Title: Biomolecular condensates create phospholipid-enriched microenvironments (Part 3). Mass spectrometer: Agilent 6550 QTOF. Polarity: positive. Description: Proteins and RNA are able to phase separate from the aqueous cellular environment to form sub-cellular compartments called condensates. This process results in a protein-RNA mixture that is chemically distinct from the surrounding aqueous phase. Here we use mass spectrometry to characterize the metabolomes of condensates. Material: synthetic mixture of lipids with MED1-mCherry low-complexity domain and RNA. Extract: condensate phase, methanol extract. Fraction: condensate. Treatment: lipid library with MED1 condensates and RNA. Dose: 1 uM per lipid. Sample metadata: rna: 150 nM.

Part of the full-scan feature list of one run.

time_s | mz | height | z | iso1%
10 | 384.277 | 1.2e3 | - | -
10 | 443.390 | 1.2e3 | - | -
10 | 396.387 | 1.1e3 | - | -
11 | 321.278 | 1.6e3 | - | -
11 | 374.254 | 1.3e3 | - | -
11 | 469.401 | 1.1e3 | - | -
12 | 413.379 | 2.1e3 | - | -
12 | 285.180 | 1.3e3 | - | -
12 | 410.367 | 1.2e3 | - | -
13 | 151.149 | 1.4e3 | - | -
13 | 483.418 | 1.2e3 | - | -
13 | 371.369 | 1.2e3 | - | -
13 | 484.468 | 1.1e3 | - | -
14 | 441.374 | 1.6e3 | - | -
14 | 430.317 | 1.5e3 | - | -
14 | 387.328 | 1.4e3 | - | -
14 | 141.127 | 1.3e3 | - | -
14 | 161.133 | 1.2e3 | - | -
14 | 314.196 | 1.1e3 | - | -
14 | 142.093 | 1.1e3 | - | -
14 | 360.239 | 1.0e3 | - | -
15 | 343.303 | 2.3e3 | - | -
15 | 249.185 | 1.6e3 | - | -
16 | 335.293 | 1.5e3 | - | -
16 | 430.385 | 1.3e3 | - | -
16 | 439.351 | 1.3e3 | - | -
16 | 206.153 | 1.2e3 | - | -
17 | 212.132 | 1.1e3 | - | -
18 | 165.128 | 1.8e3 | - | -
18 | 253.251 | 1.2e3 | - | -
19 | 226.187 | 9.8e2 | - | -
20 | 332.279 | 1.8e3 | - | -
20 | 368.357 | 1.8e3 | - | -
20 | 425.334 | 1.4e3 | - | -
20 | 119.085 | 1.2e3 | - | -
20 | 438.432 | 1.1e3 | - | -
21 | 372.342 | 2.0e3 | - | -
21 | 321.278 | 2.0e3 | - | -
21 | 218.176 | 1.5e3 | - | -
21 | 83.085 | 1.4e3 | - | -
21 | 133.101 | 1.1e3 | - | -
21 | 268.234 | 1.1e3 | - | -
22 | 385.309 | 1.8e3 | - | -
22 | 97.101 | 1.3e3 | - | -
23 | 427.396 | 2.2e3 | - | -
23 | 139.093 | 1.6e3 | - | -
23 | 154.124 | 1.3e3 | - | -
23 | 81.069 | 1.3e3 | - | -
23 | 483.458 | 1.2e3 | - | -
23 | 333.242 | 1.1e3 | - | -
23 | 435.418 | 1.0e3 | - | -
24 | 124.077 | 4.0e3 | - | -
24 | 396.388 | 1.5e3 | - | -
24 | 540.495 | 1.3e3 | - | -
24 | 402.285 | 1.2e3 | - | -
24 | 359.298 | 1.2e3 | - | -
24 | 202.109 | 1.2e3 | - | -
24 | 250.181 | 1.2e3 | - | -
24 | 271.156 | 1.1e3 | - | -
24 | 335.257 | 9.9e2 | - | -
25 | 240.167 | 1.1e3 | - | -
25 | 276.179 | 1.1e3 | - | -
26 | 195.101 | 1.9e3 | - | -
26 | 259.209 | 1.4e3 | - | -
26 | 382.337 | 1.4e3 | - | -
26 | 401.344 | 1.3e3 | - | -
26 | 552.567 | 1.1e3 | - | -
26 | 290.233 | 1.0e3 | - | -
26 | 305.212 | 1.0e3 | - | -
26 | 125.060 | 9.8e2 | - | -
27 | 150.091 | 1.7e3 | - | -
27 | 457.405 | 1.4e3 | - | -
27 | 254.219 | 1.3e3 | - | -
27 | 493.460 | 1.2e3 | - | -
27 | 338.311 | 1.0e3 | - | -
28 | 407.387 | 1.4e3 | - | -
28 | 398.291 | 1.2e3 | - | -
28 | 438.395 | 1.1e3 | - | -
28 | 397.304 | 1.1e3 | - | -
29 | 439.383 | 2.2e3 | - | -
29 | 345.282 | 1.3e3 | - | -
29 | 211.096 | 1.1e3 | - | -
29 | 239.237 | 1.1e3 | - | -
29 | 174.148 | 1.1e3 | - | -
30 | 116.107 | 1.4e3 | - | -
30 | 388.268 | 1.4e3 | - | -
30 | 384.277 | 1.1e3 | - | -
30 | 306.243 | 1.0e3 | - | -
31 | 385.310 | 1.8e3 | - | -
31 | 343.262 | 1.6e3 | - | -
31 | 439.413 | 1.6e3 | - | -
31 | 510.520 | 1.3e3 | - | -
31 | 456.437 | 1.0e3 | - | -
32 | 196.138 | 1.1e3 | - | -
37 | 279.160 | 4.4e4 | - | -
37 | 209.189 | 3.4e4 | - | -
37 | 171.138 | 3.0e4 | - | -
37 | 149.059 | 2.7e4 | - | -
37 | 299.258 | 2.3e4 | - | -
38 | 433.103 | 2.8e4 | - | -
38 | 952.172 | 2.7e4 | - | -
39 | 285.207 | 2.4e4 | - | -
41 | 253.264 | 3.2e4 | - | -
42 | 236.165 | 3.2e4 | - | -
42 | 214.086 | 2.4e4 | - | -
44 | 331.054 | 3.8e4 | - | -
44 | 196.170 | 2.9e4 | - | -
44 | 280.191 | 2.5e4 | - | -
44 | 354.286 | 2.5e4 | - | -
46 | 641.108 | 3.0e4 | - | -
49 | 143.082 | 4.4e4 | - | -
51 | 224.165 | 3.2e4 | - | -
51 | 199.169 | 3.1e4 | - | -
51 | 252.240 | 2.5e4 | - | -
52 | 227.200 | 4.3e4 | - | -
52 | 307.300 | 4.3e4 | - | -
52 | 213.185 | 4.0e4 | - | -
54 | 325.273 | 3.0e4 | - | -
55 | 432.238 | 4.0e4 | - | -
55 | 416.215 | 2.5e4 | - | -
55 | 706.453 | 2.4e4 | - | -
56 | 372.238 | 2.6e4 | - | -
58 | 491.292 | 3.8e4 | - | -
58 | 934.640 | 3.5e4 | 1 | 60
59 | 440.268 | 4.1e4 | - | -
59 | 308.188 | 2.0e4 | - | -
60 | 452.395 | 2.6e4 | - | -
61 | 903.379 | 4.3e4 | 1 | 53
61 | 466.410 | 2.7e4 | - | -
61 | 553.275 | 2.6e4 | - | -
62 | 510.437 | 3.7e4 | - | -
62 | 424.364 | 3.3e4 | - | -
62 | 438.380 | 2.7e4 | - | -
63 | 341.270 | 2.2e4 | - | -
64 | 468.390 | 4.2e4 | - | -
64 | 496.421 | 3.7e4 | - | -
64 | 482.406 | 3.1e4 | - | -
64 | 236.128 | 2.6e4 | - | -
65 | 297.242 | 4.5e4 | - | -
65 | 313.237 | 3.2e4 | - | -
65 | 554.463 | 3.1e4 | - | -
65 | 163.075 | 1.9e4 | - | -
65 | 111.044 | 1.8e4 | - | -
65 | 95.085 | 1.8e4 | - | -
65 | 267.229 | 1.7e4 | - | -
65 | 358.297 | 1.6e4 | - | -
66 | 297.279 | 3.4e4 | - | -
66 | 540.447 | 3.3e4 | - | -
66 | 249.185 | 2.8e4 | - | -
66 | 230.175 | 2.0e4 | - | -
66 | 372.315 | 1.9e4 | - | -
66 | 265.215 | 1.8e4 | - | -
66 | 343.287 | 1.8e4 | - | -
66 | 289.249 | 1.6e4 | - | -
66 | 272.223 | 1.5e4 | - | -
67 | 326.203 | 4.4e4 | - | -
67 | 154.086 | 4.2e4 | - | -
67 | 283.226 | 4.1e4 | - | -
67 | 512.416 | 4.1e4 | - | -
67 | 254.175 | 4.1e4 | - | -
67 | 311.257 | 4.0e4 | - | -
67 | 255.232 | 4.0e4 | - | -
67 | 276.195 | 3.9e4 | - | -
67 | 207.065 | 3.8e4 | - | -
67 | 313.273 | 3.5e4 | - | -
67 | 283.263 | 3.3e4 | - | -
67 | 285.242 | 3.1e4 | - | -
67 | 285.207 | 3.1e4 | - | -
67 | 299.258 | 3.1e4 | - | -
67 | 526.432 | 3.0e4 | - | -
67 | 317.056 | 2.9e4 | - | -
67 | 243.159 | 2.8e4 | - | -
67 | 342.228 | 2.8e4 | - | -
67 | 267.196 | 2.7e4 | - | -
67 | 327.289 | 2.6e4 | - | -
67 | 327.254 | 2.6e4 | - | -
67 | 323.185 | 2.6e4 | - | -
67 | 341.305 | 2.4e4 | - | -
67 | 181.122 | 2.3e4 | - | -
67 | 315.257 | 2.3e4 | - | -
67 | 223.169 | 2.3e4 | - | -
67 | 199.134 | 2.2e4 | - | -
67 | 309.171 | 2.2e4 | - | -
67 | 355.320 | 2.2e4 | - | -
67 | 257.211 | 2.1e4 | - | -
67 | 167.107 | 2.0e4 | - | -
67 | 243.195 | 1.9e4 | - | -
67 | 284.294 | 1.8e4 | - | -
67 | 328.212 | 1.8e4 | - | -
67 | 210.117 | 1.7e4 | - | -
67 | 342.302 | 1.7e4 | - | -
67 | 279.231 | 1.7e4 | - | -
67 | 256.263 | 1.7e4 | - | -
67 | 253.215 | 1.7e4 | - | -
67 | 265.252 | 1.6e4 | - | -
67 | 259.157 | 1.6e4 | - | -
67 | 244.191 | 1.6e4 | - | -
67 | 329.271 | 1.6e4 | - | -
67 | 258.208 | 1.6e4 | - | -
67 | 322.317 | 1.6e4 | - | -
